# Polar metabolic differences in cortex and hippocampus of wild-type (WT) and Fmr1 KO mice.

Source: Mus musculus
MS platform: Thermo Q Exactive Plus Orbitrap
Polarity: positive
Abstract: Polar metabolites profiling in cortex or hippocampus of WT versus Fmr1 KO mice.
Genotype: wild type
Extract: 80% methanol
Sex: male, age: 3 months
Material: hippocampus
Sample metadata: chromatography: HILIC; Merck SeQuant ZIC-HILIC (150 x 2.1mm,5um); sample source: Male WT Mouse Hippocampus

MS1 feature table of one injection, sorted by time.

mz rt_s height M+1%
484.116 604 1.7e5 -
148.097 604 9.1e4 -
827.753 606 2.7e5 -
89.079 606 1.8e5 -
618.073 606 1.7e5 -
736.039 607 4.1e5 -
621.819 607 3.6e5 -
827.921 607 3.3e5 136
772.790 607 2.8e5 -
104.112 609 5.1e5 -
710.507 609 4.3e5 -
735.991 609 3.5e5 -
736.136 609 3.1e5 -
702.538 609 3.0e5 -
772.641 609 2.9e5 -
584.088 609 2.4e5 -
672.081 609 2.4e5 -
813.411 609 2.1e5 -
194.085 609 2.0e5 -
103.062 609 1.8e5 -
388.342 609 1.3e5 -
132.089 609 1.0e5 -
104.119 610 4.3e5 -
772.691 610 2.9e5 -
884.626 610 2.6e5 -
122.071 610 1.6e5 -
735.896 612 3.3e5 -
104.095 612 3.1e5 -
710.650 612 2.9e5 -
150.027 612 1.1e5 -
386.047 613 3.9e5 -
408.161 613 3.2e5 -
988.645 613 1.7e5 -
735.849 614 3.1e5 -
727.123 614 2.4e5 -
265.111 614 2.3e5 -
772.540 614 1.3e5 -
130.086 614 9.9e4 -
171.138 614 8.2e4 -
668.155 616 1.9e5 -
933.608 616 1.7e5 -
102.055 617 4.0e5 -
241.082 617 2.9e5 -
427.095 617 2.8e5 -
772.742 617 1.8e5 -
305.080 617 1.4e5 -
442.042 617 1.4e5 -
617.947 617 1.3e5 -
404.203 617 1.0e5 -
538.167 617 7.9e4 -
158.045 619 4.9e5 -
263.087 619 3.9e5 -
827.754 619 2.1e5 -
176.961 619 1.3e5 -
736.181 619 1.2e5 -
813.251 619 1.2e5 -
84.081 619 8.9e4 -
145.097 619 8.4e4 -
89.060 619 7.6e4 -
70.130 619 7.5e4 -
344.057 620 1.9e5 -
136.039 620 1.2e5 -
128.071 620 1.0e5 -
378.186 620 9.3e4 -
269.077 622 3.7e5 -
243.074 622 2.8e5 -
237.164 622 1.3e5 -
345.052 622 1.3e5 -
245.077 622 1.2e5 -
537.099 622 9.5e4 -
140.995 622 8.6e4 -
702.493 623 1.8e5 -
187.000 623 1.6e5 -
688.970 623 1.1e5 -
214.099 623 9.6e4 -
288.091 623 9.4e4 -
813.462 623 8.9e4 -
278.063 623 8.1e4 -
262.040 623 7.9e4 -
206.152 624 8.6e4 -
736.087 626 1.8e5 -
116.107 626 9.0e4 -
286.958 626 7.8e4 -
176.147 626 7.1e4 -
884.788 627 1.9e5 -
735.989 627 1.9e5 -
190.107 627 1.4e5 -
262.139 627 1.1e5 -
702.447 627 1.1e5 -
671.993 627 1.0e5 -
243.026 629 1.1e5 -
184.181 629 1.0e5 -
158.165 629 8.7e4 -
284.197 630 1.7e5 -
291.082 630 1.2e5 -
336.140 630 1.2e5 -
313.064 630 7.4e4 -
239.149 632 1.2e5 -
621.945 632 7.6e4 -
667.083 633 1.7e5 -
134.118 635 1.1e5 -
290.146 635 9.9e4 -
306.094 635 7.3e4 -
283.019 636 2.3e5 -
212.091 636 1.6e5 -
884.840 636 1.2e5 -
212.087 636 7.8e4 -
301.152 638 1.0e5 -
118.065 638 8.1e4 -
114.111 639 1.8e5 -
710.650 639 8.9e4 -
137.046 641 4.4e5 -
126.022 641 3.3e5 -
202.180 641 1.9e5 -
97.076 641 1.4e5 -
377.001 641 1.0e5 -
241.154 641 9.0e4 -
105.074 641 6.5e4 -
569.081 641 6.0e4 -
213.094 641 5.2e4 -
308.082 642 2.1e5 -
884.681 642 1.0e5 -
324.217 642 9.8e4 -
84.012 642 6.6e4 -
772.640 643 1.1e5 -
657.122 643 6.4e4 -
146.980 645 4.7e5 -
279.093 645 1.9e5 -
103.956 645 1.5e5 -
840.398 645 1.3e5 -
250.051 645 1.3e5 -
484.116 645 1.2e5 -
183.186 645 1.1e5 -
156.158 645 1.0e5 -
101.060 645 8.1e4 -
205.086 645 8.0e4 -
76.076 645 8.0e4 -
120.102 645 7.9e4 -
159.100 645 7.7e4 -
89.060 645 7.6e4 -
669.079 646 1.3e5 -
689.122 646 1.1e5 -
172.116 646 8.3e4 -
651.115 648 1.1e5 -
146.165 648 1.1e5 -
112.112 648 7.9e4 -
331.113 648 7.1e4 -
80.050 648 6.6e4 -
417.376 649 1.1e5 -
259.092 649 7.4e4 -
238.038 651 2.2e5 -
152.071 651 8.5e4 -
212.085 651 7.2e4 -
884.947 652 1.3e5 -
124.087 652 7.5e4 -
117.102 652 7.2e4 -
590.089 652 6.5e4 -
188.115 654 2.2e5 -
375.223 654 2.0e5 -
790.414 657 1.4e5 -
103.087 657 1.3e5 -
213.160 657 6.0e4 -
298.187 658 4.0e5 -
263.087 658 2.9e5 -
245.077 658 2.9e5 -
249.072 658 2.5e5 -
111.044 658 7.6e4 -
339.264 658 6.5e4 -
152.057 659 2.9e5 -
266.966 659 1.1e5 -
271.053 659 8.2e4 -
887.054 659 8.2e4 -
133.101 659 6.1e4 -
193.134 659 6.0e4 -
466.014 661 2.8e5 -
883.527 661 8.5e4 -
89.071 661 6.0e4 -
987.878 662 2.3e5 -
112.095 662 6.7e4 -
338.030 664 1.8e5 -
164.128 664 6.8e4 -
840.698 665 1.8e5 -
932.105 665 1.1e5 -
362.985 665 5.9e4 -
118.123 665 5.1e4 -
885.945 667 1.1e5 -
930.555 667 9.4e4 -
125.038 667 9.2e4 -
322.992 667 9.0e4 -
884.998 668 3.2e5 -
932.775 668 2.4e5 -
934.717 668 1.3e5 -
933.441 670 5.0e5 -
90.055 670 3.9e5 -
840.398 670 3.2e5 -
840.549 670 3.0e5 -
932.663 670 2.7e5 -
137.046 670 2.7e5 -
932.608 670 2.2e5 -
883.682 670 2.1e5 -
